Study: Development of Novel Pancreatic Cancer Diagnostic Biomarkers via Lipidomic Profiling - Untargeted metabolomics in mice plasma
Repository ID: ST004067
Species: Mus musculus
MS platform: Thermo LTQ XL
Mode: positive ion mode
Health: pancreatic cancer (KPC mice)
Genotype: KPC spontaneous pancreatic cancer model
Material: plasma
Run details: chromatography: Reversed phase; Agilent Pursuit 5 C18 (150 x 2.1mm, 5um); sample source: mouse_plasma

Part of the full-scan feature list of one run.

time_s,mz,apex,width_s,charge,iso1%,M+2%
579,104.106,5.6e5,5,-,-,-
579,393.296,5.2e5,3,-,-,-
580,272.293,6.5e5,32,-,-,-
585,259.205,1.3e6,3,-,-,-
589,259.281,1.1e6,14,-,-,-
591,259.189,1.3e6,6,-,-,-
600,259.204,1.3e6,32,-,-,-
605,537.577,1.7e6,14,-,-,-
607,536.574,4.3e6,15,-,-,-
609,601.546,9.6e5,9,-,-,-
618,494.527,6.5e5,5,-,-,-
623,391.282,9.3e5,308,-,-,-
625,259.281,1.2e6,33,-,-,-
632,259.264,1.2e6,8,-,-,-
632,259.189,1.1e6,8,-,-,-
634,258.278,7.0e6,150,1,17,-
646,171.098,5.7e5,12,-,-,-
652,578.621,5.8e5,4,-,-,-
652,483.453,5.6e5,4,-,-,-
654,383.814,9.2e5,21,-,-,-
655,272.293,6.3e5,36,-,-,-
664,482.951,1.0e6,116,2,57,-
680,272.293,5.7e5,11,-,-,-
699,720.574,6.7e5,3,-,-,-
701,369.350,1.5e6,39,-,-,-
703,719.571,1.2e6,33,-,-,-
708,629.577,1.0e6,15,-,-,-
718,226.950,6.0e5,4,-,-,-
727,522.558,8.1e5,9,-,-,-
733,226.950,6.1e5,8,-,-,-
734,365.301,9.9e5,234,-,-,-
737,482.951,6.5e5,11,-,-,-
739,282.174,5.2e5,8,-,-,-
758,83.046,6.7e5,2,-,-,-
760,171.098,7.4e5,156,-,-,-
768,83.046,6.5e5,5,-,-,-
777,301.139,8.3e6,484,-,-,-
777,281.171,4.2e6,480,1,16,-
777,393.295,8.7e5,171,-,-,-
794,393.296,6.0e5,5,-,-,-
803,369.349,6.7e6,40,1,31,-
803,695.570,5.4e6,38,1,48,-
809,697.579,6.9e5,5,-,-,-
813,533.524,9.9e6,17,1,34,-
813,226.950,8.7e5,212,-,-,-
814,115.014,7.5e5,158,-,-,-
825,115.014,7.2e5,13,-,-,-
837,185.092,1.5e6,426,-,-,-
837,209.051,1.2e6,546,-,-,-
837,143.045,1.2e6,438,-,-,-
845,115.014,7.8e5,205,-,-,-
861,83.046,6.8e5,3,-,-,-
865,158.963,4.9e5,4,-,-,-
872,83.046,5.8e5,2,-,-,-
872,158.963,5.8e5,28,-,-,-
874,282.174,5.6e5,54,-,-,-
875,413.264,2.0e6,468,-,-,-
875,309.202,1.0e6,487,-,-,-
875,393.296,8.0e5,102,-,-,-
877,414.267,5.1e5,7,-,-,-
883,83.046,6.2e5,3,-,-,-
885,414.267,4.9e5,15,-,-,-
901,365.301,1.0e6,121,-,-,-
902,414.267,5.1e5,8,-,-,-
942,369.349,6.2e6,41,-,-,-
944,671.570,5.4e6,37,-,-,-
946,672.573,2.4e6,37,-,-,-
946,370.353,1.7e6,40,-,-,-
959,393.295,6.0e5,11,-,-,-
968,562.558,7.1e5,12,-,-,-
972,561.555,2.1e6,18,-,-,-
972,171.098,7.8e5,231,-,-,-
972,899.707,9.4e5,24,-,-,-
973,259.189,1.5e6,392,-,-,-
973,900.708,6.1e5,7,-,-,-
984,135.101,5.5e5,46,-,-,-
988,282.174,4.7e5,4,-,-,-
995,149.022,1.4e6,488,-,-,-
1001,279.158,1.6e6,235,-,-,-
1003,282.174,5.2e5,34,-,-,-
1006,226.950,5.2e5,4,-,-,-
1007,414.267,4.8e5,10,-,-,-
1012,79.075,5.0e5,8,-,-,-
1013,391.282,9.5e5,221,-,-,-
1016,365.301,9.7e5,103,-,-,-
1019,393.295,7.1e5,74,-,-,-
1019,302.143,1.4e6,480,-,-,-
1027,414.266,4.4e5,8,-,-,-
1034,195.035,8.3e5,23,-,-,-
1043,466.532,4.7e5,5,-,-,-
1043,288.289,4.2e5,4,-,-,-
1046,179.063,3.5e5,2,-,-,-
1052,226.950,3.7e6,12,-,-,-
1052,158.963,2.5e6,13,-,-,-
1052,90.976,1.3e6,13,-,-,-
1052,83.046,1.2e6,12,-,-,-
1052,294.937,7.6e5,12,-,-,-
1052,134.117,6.3e5,12,-,-,-
1052,362.925,5.9e5,11,-,-,-
1052,118.122,5.1e5,13,-,-,-
1059,220.933,5.7e5,6,-,-,-
1059,288.920,3.8e5,3,-,-,-
1060,152.946,6.8e5,11,-,-,-
1061,279.158,4.0e5,3,-,-,-
1065,145.016,7.7e6,10,-,-,-
1065,205.074,6.3e6,10,1,8,-
1065,189.096,3.9e6,7,1,12,-
1065,161.065,1.1e6,7,-,-,-
1065,129.039,1.0e6,6,-,-,-
1065,177.043,8.7e5,9,-,-,-
1065,116.985,5.2e5,5,-,-,-
1065,163.027,5.9e5,8,-,-,-
1065,274.974,5.5e5,7,-,-,-
1068,191.022,4.5e5,25,-,-,-
1070,369.350,3.6e5,51,-,-,-
1071,143.045,3.0e5,5,-,-,-
1073,185.092,3.4e5,29,-,-,-
1078,143.045,2.4e5,4,-,-,-
1082,149.043,3.3e5,5,-,-,-
1084,288.288,2.5e5,4,-,-,-
1089,177.042,2.9e5,12,-,-,-
1097,149.022,4.4e5,5,-,-,-
1100,171.098,3.2e5,80,-,-,-
1101,149.116,2.5e5,5,-,-,-
1103,149.040,3.8e5,5,-,-,-
1117,149.116,2.7e5,6,-,-,-
1118,195.035,3.2e5,64,-,-,-
1120,115.155,2.5e5,4,-,-,-
1125,149.022,4.2e5,7,-,-,-
1131,149.035,5.1e5,5,-,-,-
1131,115.169,2.4e5,3,-,-,-
1133,391.282,2.5e5,5,-,-,-
1136,149.022,6.4e5,6,-,-,-
1136,369.350,2.7e5,5,-,-,-
1140,149.022,7.1e5,6,-,-,-
1153,115.179,3.2e5,4,-,-,-
1155,115.181,3.0e5,2,-,-,-
1163,171.098,2.6e5,5,-,-,-
1169,115.194,3.0e5,4,-,-,-
1169,171.098,2.7e5,9,-,-,-
1189,171.098,2.8e5,4,-,-,-
